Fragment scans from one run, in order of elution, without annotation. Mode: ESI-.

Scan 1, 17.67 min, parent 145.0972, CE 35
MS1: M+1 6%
56.995	9
74.023	2
83.049	1
84.044	2
100.984	2
101.071	5
102.055	9
127.050	3
128.034	7
145.097	100

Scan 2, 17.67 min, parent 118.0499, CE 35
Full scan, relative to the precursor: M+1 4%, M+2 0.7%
60.992	11
72.008	85
74.023	100
74.966	4
78.958	4
100.925	4
118.050	44

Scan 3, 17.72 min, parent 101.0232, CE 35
56.995	100
57.033	7
59.013	5
60.992	60
71.013	10
73.028	6
99.041	4
101.023	25

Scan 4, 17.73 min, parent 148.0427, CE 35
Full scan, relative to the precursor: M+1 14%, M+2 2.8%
60.820	57
63.860	60
73.900	59
74.992	100
137.921	72

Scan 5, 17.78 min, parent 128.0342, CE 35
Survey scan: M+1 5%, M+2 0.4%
58.993	1
68.994	1
82.029	3
84.044	1
100.076	1
128.034	100

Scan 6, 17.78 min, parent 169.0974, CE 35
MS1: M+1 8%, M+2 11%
71.013	7
98.024	4
109.040	3
128.035	5
147.833	3
149.988	3
169.097	100

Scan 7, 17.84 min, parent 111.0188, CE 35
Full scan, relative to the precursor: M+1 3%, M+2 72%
64.962	5
67.018	5
67.029	7
68.013	4
79.047	4
83.012	4
111.019	100

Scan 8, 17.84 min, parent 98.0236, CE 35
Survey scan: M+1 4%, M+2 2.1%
68.994	1
70.029	3
98.023	100

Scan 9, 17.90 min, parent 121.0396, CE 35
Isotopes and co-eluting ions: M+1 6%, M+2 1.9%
55.926	2
71.013	4
76.981	2
83.865	2
93.033	8
93.045	3
94.029	12
94.992	100
121.039	27

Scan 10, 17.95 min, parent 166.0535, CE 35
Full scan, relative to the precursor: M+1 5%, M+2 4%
68.994	5
79.956	34
80.964	3
140.976	1
166.053	100

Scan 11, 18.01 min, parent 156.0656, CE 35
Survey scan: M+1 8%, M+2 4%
60.992	3
74.993	57
78.958	6
90.970	49
95.049	2
113.060	9
114.055	5
115.002	4
154.169	2
156.066	100

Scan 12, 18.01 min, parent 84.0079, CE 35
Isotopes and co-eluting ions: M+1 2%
53.949	75
55.048	71
69.977	76
73.959	83
76.921	84
77.022	70
77.068	73
79.079	74
80.009	87
84.008	100

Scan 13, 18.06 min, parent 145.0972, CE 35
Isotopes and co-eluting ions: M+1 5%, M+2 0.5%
56.995	8
74.023	2
84.044	1
100.984	2
101.059	2
101.071	6
102.055	10
127.050	3
128.034	6
145.097	100

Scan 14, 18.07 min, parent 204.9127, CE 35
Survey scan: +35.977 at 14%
52.002	4
56.995	85
59.984	17
72.969	12
114.964	6
120.971	8
204.913	100

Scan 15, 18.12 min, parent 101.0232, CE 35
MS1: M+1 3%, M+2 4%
56.995	100
57.033	7
59.013	4
60.992	53
71.013	10
73.028	8
99.041	3
101.023	27

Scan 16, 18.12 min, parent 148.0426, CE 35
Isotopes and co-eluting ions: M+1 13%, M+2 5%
52.926	28
53.904	31
54.043	27
74.992	100
106.040	34

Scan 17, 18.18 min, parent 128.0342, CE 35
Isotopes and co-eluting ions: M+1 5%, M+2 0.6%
58.993	1
68.994	1
82.029	3
84.044	1
128.034	100

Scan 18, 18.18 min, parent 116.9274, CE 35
59.013	1
60.992	25
72.008	3
72.968	10
73.028	16
74.023	4
99.007	2
99.925	15
100.925	1
116.927	100

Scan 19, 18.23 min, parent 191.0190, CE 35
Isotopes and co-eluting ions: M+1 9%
66.887	3
78.958	9
85.028	21
87.008	36
99.970	3
111.008	100
120.036	3
129.018	5
164.938	7
191.019	3

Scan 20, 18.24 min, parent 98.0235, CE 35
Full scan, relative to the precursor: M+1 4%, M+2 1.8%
68.995	1
70.029	4
98.023	100

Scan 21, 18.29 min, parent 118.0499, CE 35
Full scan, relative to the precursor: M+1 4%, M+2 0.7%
60.992	5
72.008	93
74.023	100
74.967	3
78.958	7
94.992	3
100.925	7
118.050	46

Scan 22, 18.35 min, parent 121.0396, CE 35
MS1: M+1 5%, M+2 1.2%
71.013	4
93.033	4
93.045	3
94.029	10
94.992	100
121.040	21

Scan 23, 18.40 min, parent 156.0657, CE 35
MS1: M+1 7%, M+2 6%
56.995	2
74.993	47
78.958	9
90.970	59
113.059	8
114.054	4
115.002	4
116.927	2
138.909	3
156.066	100

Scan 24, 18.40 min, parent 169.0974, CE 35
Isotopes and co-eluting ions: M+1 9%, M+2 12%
68.013	3
71.013	6
94.992	4
98.024	4
124.093	4
125.096	4
169.097	100

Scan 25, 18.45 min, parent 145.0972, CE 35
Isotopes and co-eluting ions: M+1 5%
56.995	7
74.023	2
84.044	2
100.984	1
101.059	2
101.071	4
102.055	8
127.050	3
128.034	5
145.097	100

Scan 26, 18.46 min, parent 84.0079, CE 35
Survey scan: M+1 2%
69.284	100

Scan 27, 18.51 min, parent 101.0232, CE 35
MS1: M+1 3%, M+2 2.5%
56.995	100
57.033	8
59.013	3
60.992	56
71.013	11
73.028	8
83.013	2
99.042	6
101.023	29

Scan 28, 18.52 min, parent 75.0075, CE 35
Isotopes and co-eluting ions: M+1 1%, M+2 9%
58.993	1
71.906	1
72.992	4
75.008	100

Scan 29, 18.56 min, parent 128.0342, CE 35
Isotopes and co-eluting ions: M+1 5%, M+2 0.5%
58.993	1
68.994	1
82.029	3
84.044	1
128.034	100

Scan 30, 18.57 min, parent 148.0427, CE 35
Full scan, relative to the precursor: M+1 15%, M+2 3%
60.793	42
61.784	37
74.993	100
94.029	45

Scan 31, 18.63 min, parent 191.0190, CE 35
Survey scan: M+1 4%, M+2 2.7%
59.976	3
78.958	14
85.028	32
87.008	54
111.008	100
140.135	4
164.939	8
191.019	6

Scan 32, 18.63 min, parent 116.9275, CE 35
60.992	15
71.013	1
72.008	3
72.968	7
73.028	14
74.024	4
99.007	1
99.925	16
100.925	1
116.927	100

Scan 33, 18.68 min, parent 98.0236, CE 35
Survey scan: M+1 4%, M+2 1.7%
60.992	1
68.994	1
70.029	3
98.024	100

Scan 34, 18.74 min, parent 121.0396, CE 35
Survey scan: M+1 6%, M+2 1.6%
68.074	3
71.012	4
88.038	2
93.033	8
93.044	2
94.029	14
94.992	100
95.024	3
96.118	2
121.039	29

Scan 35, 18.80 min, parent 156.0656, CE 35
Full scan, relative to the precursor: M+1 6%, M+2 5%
58.029	2
74.992	33
78.958	7
90.970	56
92.049	2
113.060	7
114.055	3
115.003	3
116.927	8
156.066	100

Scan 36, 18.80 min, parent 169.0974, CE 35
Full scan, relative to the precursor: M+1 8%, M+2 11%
59.013	5
71.013	5
96.031	4
98.006	4
98.024	6
101.862	3
169.097	100

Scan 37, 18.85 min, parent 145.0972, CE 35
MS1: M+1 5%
56.995	7
74.024	2
83.049	2
84.044	2
100.984	2
101.071	4
102.055	10
127.050	2
128.034	6
145.097	100

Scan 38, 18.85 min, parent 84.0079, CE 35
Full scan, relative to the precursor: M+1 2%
50.801	88
52.062	94
52.382	78
63.732	90
69.695	100

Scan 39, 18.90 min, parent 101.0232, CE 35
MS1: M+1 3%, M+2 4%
56.995	100
57.033	8
59.013	4
60.992	59
71.013	8
73.028	7
99.042	2
101.023	31

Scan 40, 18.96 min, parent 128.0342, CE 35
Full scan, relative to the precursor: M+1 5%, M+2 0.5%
58.993	1
68.994	1
82.029	3
84.044	2
128.034	100

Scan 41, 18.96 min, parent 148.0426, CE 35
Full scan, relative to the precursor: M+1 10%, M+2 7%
74.993	100
84.880	27
84.999	26
90.933	26
120.075	29
121.029	38

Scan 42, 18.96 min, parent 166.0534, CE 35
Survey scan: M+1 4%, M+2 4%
68.994	4
79.956	34
80.964	3
122.966	2
140.977	1
166.053	100

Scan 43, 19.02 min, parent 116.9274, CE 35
59.013	1
60.992	13
72.008	2
72.968	6
73.028	13
74.023	3
99.007	1
99.925	16
100.925	1
116.927	100

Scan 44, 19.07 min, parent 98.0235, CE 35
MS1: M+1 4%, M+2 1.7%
68.994	1
70.029	4
98.024	100

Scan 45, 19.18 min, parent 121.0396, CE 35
71.013	3
89.023	3
93.033	4
94.029	11
94.992	100
95.018	2
121.039	26

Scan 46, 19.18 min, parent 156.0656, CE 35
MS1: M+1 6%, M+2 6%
74.993	31
78.958	7
90.970	63
113.060	8
114.055	4
115.002	4
116.927	4
137.030	2
138.909	2
156.066	100

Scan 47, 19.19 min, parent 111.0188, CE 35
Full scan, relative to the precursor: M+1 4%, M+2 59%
60.956	4
64.996	4
67.029	4
68.013	5
78.958	5
96.908	4
111.019	100

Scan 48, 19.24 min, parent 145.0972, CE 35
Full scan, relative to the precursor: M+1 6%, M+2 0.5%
56.995	7
74.023	2
83.049	2
84.044	1
100.984	2
101.071	5
102.055	9
127.050	3
128.034	7
145.097	100

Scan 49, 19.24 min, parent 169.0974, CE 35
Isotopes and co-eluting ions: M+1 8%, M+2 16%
58.029	3
71.012	7
79.944	4
84.059	3
94.992	5
128.034	7
155.972	3
169.097	100

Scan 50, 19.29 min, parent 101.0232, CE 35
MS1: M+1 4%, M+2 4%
56.995	100
57.033	9
59.013	3
60.992	54
71.013	8
73.028	7
99.042	4
101.023	31

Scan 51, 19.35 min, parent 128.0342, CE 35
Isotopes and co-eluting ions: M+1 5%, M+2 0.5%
58.993	1
68.994	1
82.029	3
84.044	1
128.034	100

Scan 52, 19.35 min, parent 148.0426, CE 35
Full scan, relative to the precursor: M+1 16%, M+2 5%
59.012	26
74.992	100
75.994	26
93.045	26

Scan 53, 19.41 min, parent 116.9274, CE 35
60.992	11
72.008	2
72.968	4
73.028	14
74.023	3
99.008	1
99.925	17
100.925	1
116.927	100

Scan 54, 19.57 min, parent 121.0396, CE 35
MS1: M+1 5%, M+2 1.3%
93.033	4
94.028	10
94.992	100
121.040	24

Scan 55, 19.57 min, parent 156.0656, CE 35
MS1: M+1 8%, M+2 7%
74.993	29
78.958	9
90.970	75
113.060	8
114.054	4
115.003	2
116.927	5
128.034	3
138.909	2
156.066	100

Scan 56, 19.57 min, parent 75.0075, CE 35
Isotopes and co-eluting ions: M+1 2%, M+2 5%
63.659	1
72.988	1
72.992	6
75.007	100

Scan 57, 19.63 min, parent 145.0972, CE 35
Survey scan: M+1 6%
56.995	6
74.023	2
84.044	1
100.984	2
101.060	1
101.071	6
102.055	10
127.050	2
128.034	7
145.097	100

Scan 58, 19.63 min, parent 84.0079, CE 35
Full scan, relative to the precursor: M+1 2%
50.582	91
50.739	100
53.241	97
61.372	98

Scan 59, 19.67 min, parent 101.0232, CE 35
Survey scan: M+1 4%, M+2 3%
56.995	100
57.033	7
59.013	3
60.992	51
71.013	12
73.028	6
99.042	3
101.023	32

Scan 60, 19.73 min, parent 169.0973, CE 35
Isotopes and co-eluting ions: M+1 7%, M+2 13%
71.013	10
94.991	7
125.096	8
127.050	7
128.035	5
160.207	6
167.081	5
169.097	100

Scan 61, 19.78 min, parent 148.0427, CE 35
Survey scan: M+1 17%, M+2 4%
54.577	28
58.832	28
68.876	28
74.992	100
78.209	27
87.725	25
121.040	31

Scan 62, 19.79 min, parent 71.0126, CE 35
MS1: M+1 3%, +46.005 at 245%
51.895	8
58.440	10
63.322	9
71.012	100

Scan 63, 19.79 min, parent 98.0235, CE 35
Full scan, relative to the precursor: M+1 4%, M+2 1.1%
60.992	1
68.994	1
70.029	4
98.023	100

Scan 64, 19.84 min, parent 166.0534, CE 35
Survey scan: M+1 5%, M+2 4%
69.000	9
81.952	100
81.960	13
93.020	8

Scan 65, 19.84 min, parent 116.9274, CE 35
60.992	11
71.013	1
72.008	3
72.968	4
73.028	16
74.024	3
99.007	2
99.925	16
100.925	1
116.927	100

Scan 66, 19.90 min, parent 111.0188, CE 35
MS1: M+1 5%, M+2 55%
67.029	6
68.013	6
111.019	100

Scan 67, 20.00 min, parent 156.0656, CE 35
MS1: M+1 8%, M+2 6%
74.993	26
78.958	8
90.970	88
92.049	3
113.060	8
114.055	6
115.002	3
116.927	3
139.086	2
156.066	100

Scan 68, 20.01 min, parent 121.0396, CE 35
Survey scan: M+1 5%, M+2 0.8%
93.033	6
93.044	3
94.028	9
94.992	100
121.039	25

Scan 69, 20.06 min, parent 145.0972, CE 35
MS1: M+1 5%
56.995	6
74.023	2
84.044	2
100.984	1
101.060	2
101.071	4
102.055	10
127.050	2
128.034	7
145.097	100

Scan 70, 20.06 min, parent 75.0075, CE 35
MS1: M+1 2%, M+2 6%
59.894	1
72.992	5
75.007	100

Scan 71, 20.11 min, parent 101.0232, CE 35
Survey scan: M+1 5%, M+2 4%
56.995	100
57.033	8
59.013	3
60.992	58
71.013	10
73.028	5
83.013	3
99.041	4
101.023	34

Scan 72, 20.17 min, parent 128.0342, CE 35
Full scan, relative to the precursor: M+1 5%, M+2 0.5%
58.993	1
68.995	1
82.029	2
84.044	1
128.034	100

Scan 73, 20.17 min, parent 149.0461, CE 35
65.997	24
73.035	20
74.993	100
93.044	23
149.046	85

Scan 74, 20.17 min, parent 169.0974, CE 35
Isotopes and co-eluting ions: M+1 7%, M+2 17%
71.013	8
82.029	4
94.992	7
126.092	5
127.050	6
144.862	4
160.820	4
169.097	100

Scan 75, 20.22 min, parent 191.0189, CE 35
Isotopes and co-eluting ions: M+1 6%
63.965	3
85.028	27
87.008	51
111.008	100
124.110	4
129.019	5
150.959	4
164.938	7
191.020	5

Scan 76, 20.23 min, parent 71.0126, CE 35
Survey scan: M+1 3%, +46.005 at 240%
56.725	6
69.319	7
71.013	100

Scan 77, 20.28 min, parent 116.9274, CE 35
59.013	1
60.992	8
71.012	1
72.008	3
72.968	3
73.028	15
74.023	4
99.008	2
99.925	17
116.927	100

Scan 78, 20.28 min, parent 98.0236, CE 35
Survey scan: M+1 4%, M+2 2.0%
60.992	1
68.994	1
70.029	3
98.024	100

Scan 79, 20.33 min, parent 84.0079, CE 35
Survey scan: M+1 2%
52.144	100
55.638	88
61.909	91
67.322	91
71.323	89

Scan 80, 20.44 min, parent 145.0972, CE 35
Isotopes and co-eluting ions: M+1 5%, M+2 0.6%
56.995	6
74.023	2
84.044	2
101.060	2
101.071	5
102.055	10
118.040	1
127.050	2
128.034	7
145.097	100

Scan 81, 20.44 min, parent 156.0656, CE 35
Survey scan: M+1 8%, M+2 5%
74.993	19
78.958	8
90.970	80
112.076	3
113.060	9
114.055	2
115.003	3
116.927	2
133.018	3
156.066	100

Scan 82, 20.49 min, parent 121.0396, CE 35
66.033	2
77.104	2
93.012	2
93.033	4
93.045	3
94.028	12
94.992	100
95.025	2
121.039	23

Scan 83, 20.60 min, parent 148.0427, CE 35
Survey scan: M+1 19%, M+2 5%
74.992	100
86.982	19
121.028	32
123.019	21

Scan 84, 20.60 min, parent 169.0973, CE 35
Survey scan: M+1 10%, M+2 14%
71.013	6
82.028	4
94.992	10
150.937	8
169.097	100

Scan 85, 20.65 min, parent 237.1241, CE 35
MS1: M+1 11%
79.956	3
134.989	2
166.053	100
193.135	9
237.124	64

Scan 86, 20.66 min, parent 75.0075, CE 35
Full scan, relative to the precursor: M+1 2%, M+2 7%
57.819	1
68.025	1
72.992	3
75.007	100

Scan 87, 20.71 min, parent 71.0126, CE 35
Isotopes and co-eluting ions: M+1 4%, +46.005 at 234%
51.447	8
71.013	100

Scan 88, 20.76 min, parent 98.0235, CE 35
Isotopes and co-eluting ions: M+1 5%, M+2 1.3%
68.994	2
70.029	4
98.023	100

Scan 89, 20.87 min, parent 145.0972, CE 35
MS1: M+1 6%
56.994	6
74.023	2
83.049	2
100.984	1
101.059	1
101.071	5
102.055	11
127.050	3
128.034	6
145.097	100

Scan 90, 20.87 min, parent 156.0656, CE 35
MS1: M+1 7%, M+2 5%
74.993	19
78.958	9
90.970	100
113.060	7
114.055	4
115.003	2
128.035	3
156.066	92

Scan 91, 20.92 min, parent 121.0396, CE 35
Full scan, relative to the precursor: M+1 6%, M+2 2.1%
71.013	4
93.033	5
94.029	8
94.992	100
121.040	25

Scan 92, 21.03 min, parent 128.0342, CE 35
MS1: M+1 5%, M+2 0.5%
58.992	1
68.995	1
82.028	3
84.044	1
128.034	100

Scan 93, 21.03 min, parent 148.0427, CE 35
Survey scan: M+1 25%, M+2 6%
65.997	30
72.098	21
74.992	100
90.933	25
114.043	22

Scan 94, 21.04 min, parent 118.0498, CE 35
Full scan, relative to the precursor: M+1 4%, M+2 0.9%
72.008	92
74.023	100
78.958	7
94.992	2
100.925	4
118.050	43

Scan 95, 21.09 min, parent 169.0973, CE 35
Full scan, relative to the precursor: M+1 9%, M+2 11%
54.055	4
61.023	3
68.013	4
71.013	11
78.957	4
111.012	4
125.096	6
127.050	5
140.071	5
169.097	100

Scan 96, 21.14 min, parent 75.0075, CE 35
52.286	1
53.055	1
53.794	1
65.862	1
72.992	6
75.007	100

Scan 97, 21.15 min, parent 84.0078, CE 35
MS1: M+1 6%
59.823	82
59.878	75
62.676	100
80.325	80

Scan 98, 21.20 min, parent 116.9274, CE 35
59.013	1
60.992	6
71.012	1
72.008	4
72.968	2
73.028	18
74.023	3
99.008	1
99.925	16
116.927	100

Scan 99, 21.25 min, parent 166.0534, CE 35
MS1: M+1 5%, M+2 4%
65.561	11
81.952	100
94.992	17
101.768	12
118.863	13

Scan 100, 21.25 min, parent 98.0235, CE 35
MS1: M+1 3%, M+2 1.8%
60.992	1
68.995	1
70.029	3
98.023	100

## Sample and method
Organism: Saccharomyces cerevisiae
Instrument: Thermo Q Exactive Orbitrap
This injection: extract: 80% methanol; material: yeast cells; medium: yeast Synthetic Complete Medium; genotype: histone H3 H113N mutant
Project: A pathogenic role for histone H3 copper reductase activity in a yeast model of Friedreich’s Ataxia
Repository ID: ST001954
